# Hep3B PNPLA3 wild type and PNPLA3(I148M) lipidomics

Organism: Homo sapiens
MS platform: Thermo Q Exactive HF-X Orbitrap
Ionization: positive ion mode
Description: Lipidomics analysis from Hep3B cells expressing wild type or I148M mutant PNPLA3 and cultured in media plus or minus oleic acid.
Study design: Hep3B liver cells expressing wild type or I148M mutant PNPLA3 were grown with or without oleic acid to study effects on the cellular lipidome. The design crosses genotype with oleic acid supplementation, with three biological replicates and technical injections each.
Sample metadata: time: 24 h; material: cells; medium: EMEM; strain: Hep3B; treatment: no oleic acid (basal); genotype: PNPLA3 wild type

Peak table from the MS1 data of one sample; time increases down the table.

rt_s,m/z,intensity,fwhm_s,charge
894,776.6160,7.1e6,23,-
894,724.6044,1.9e6,28,-
894,708.6091,8.4e5,24,1
894,1006.8594,8.1e5,25,1
894,781.5838,6.3e5,6,-
895,654.5796,1.5e6,6,1
895,632.5973,1.0e6,7,1
896,780.5906,7.2e5,6,-
897,1151.8136,3.1e6,6,1
897,1156.7692,2.2e6,7,1
897,868.6060,9.8e5,16,1
897,832.6977,7.8e5,11,1
897,734.6054,7.6e5,21,-
897,614.5862,6.7e5,8,-
898,688.5872,3.5e6,7,1
898,777.6197,3.2e6,23,-
898,693.5432,2.8e6,6,1
898,1005.8555,1.2e6,26,-
898,709.5181,1.1e6,6,1
898,1116.7759,7.7e5,5,1
898,1028.9162,7.5e5,21,1
898,630.6177,7.4e5,7,1
898,671.5613,6.4e5,8,1
898,723.6015,3.7e6,25,-
898,729.6605,1.7e6,25,-
898,227.0701,1.5e6,225,1
899,745.6558,3.8e6,23,1
899,735.5321,5.9e5,6,1
900,714.6029,2.2e6,7,1
901,796.6648,1.6e6,7,1
901,831.6937,1.4e6,16,-
901,818.6453,1.2e6,7,1
902,822.6382,2.4e6,23,1
902,719.5589,2.0e6,6,1
902,794.5671,1.7e6,7,1
902,828.6920,9.1e5,7,-
903,821.6506,2.8e6,9,-
903,761.6499,1.9e6,21,1
903,631.5655,1.6e6,9,1
904,1359.8480,6.2e5,6,1
904,894.6207,5.7e5,16,-
905,1337.8672,2.2e6,7,1
906,1354.8929,1.4e6,7,1
907,829.6821,2.1e6,11,1
907,1201.9926,1.1e6,8,1
907,214.3740,6.5e5,8,-
908,1160.0020,6.5e6,5,1
908,607.4695,4.5e6,7,1
908,1281.8403,4.4e6,6,1
908,1150.7826,3.0e6,7,1
908,680.4805,1.5e6,20,1
908,848.6130,1.2e6,9,1
908,679.4814,9.3e5,9,-
908,790.5562,6.2e5,31,-
908,835.6061,5.7e5,8,-
909,1181.0622,5.4e6,6,1
909,1155.0462,2.5e6,5,1
909,569.5135,6.7e5,5,-
909,1207.0777,6.0e6,7,1
909,663.4531,3.5e6,20,1
909,595.5294,2.1e6,8,1
909,688.5868,2.0e6,7,-
909,604.6019,1.3e6,7,1
910,1125.7980,3.4e6,7,1
910,1090.7586,9.6e5,7,1
910,723.5103,7.8e5,20,1
910,527.4344,6.9e5,280,-
911,1130.7530,2.0e6,7,1
911,668.6169,1.1e6,59,-
911,1228.0069,9.7e5,11,1
911,367.3204,8.6e5,7,-
911,265.2524,7.1e5,6,-
911,756.5896,6.0e5,9,1
912,1233.0936,3.1e6,7,1
912,274.2738,2.7e6,58,1
912,621.5448,2.1e6,7,1
912,311.2576,6.9e5,12,-
913,659.5006,6.3e6,8,1
913,1259.1080,1.1e6,5,1
913,600.4676,1.1e6,401,-
913,1254.0221,9.6e5,6,1
914,1264.0630,3.6e6,6,1
914,846.6370,2.6e6,18,1
914,770.6495,7.6e5,9,1
915,341.3048,6.1e6,6,1
915,361.2733,1.8e6,6,1
915,627.5327,8.3e5,7,1
915,615.4868,7.6e5,280,-
915,1283.1115,6.1e5,4,1
916,645.5453,5.2e6,5,1
916,1288.0645,3.0e6,5,1
916,1262.0491,2.0e6,7,1
916,287.2365,7.3e5,5,-
917,836.6150,3.7e6,8,1
917,972.7342,1.7e6,7,1
917,890.6629,1.7e6,22,1
917,1312.0644,1.6e6,4,1
917,689.5877,1.2e6,16,1
918,828.6471,5.6e6,30,1
918,730.5740,2.5e6,9,1
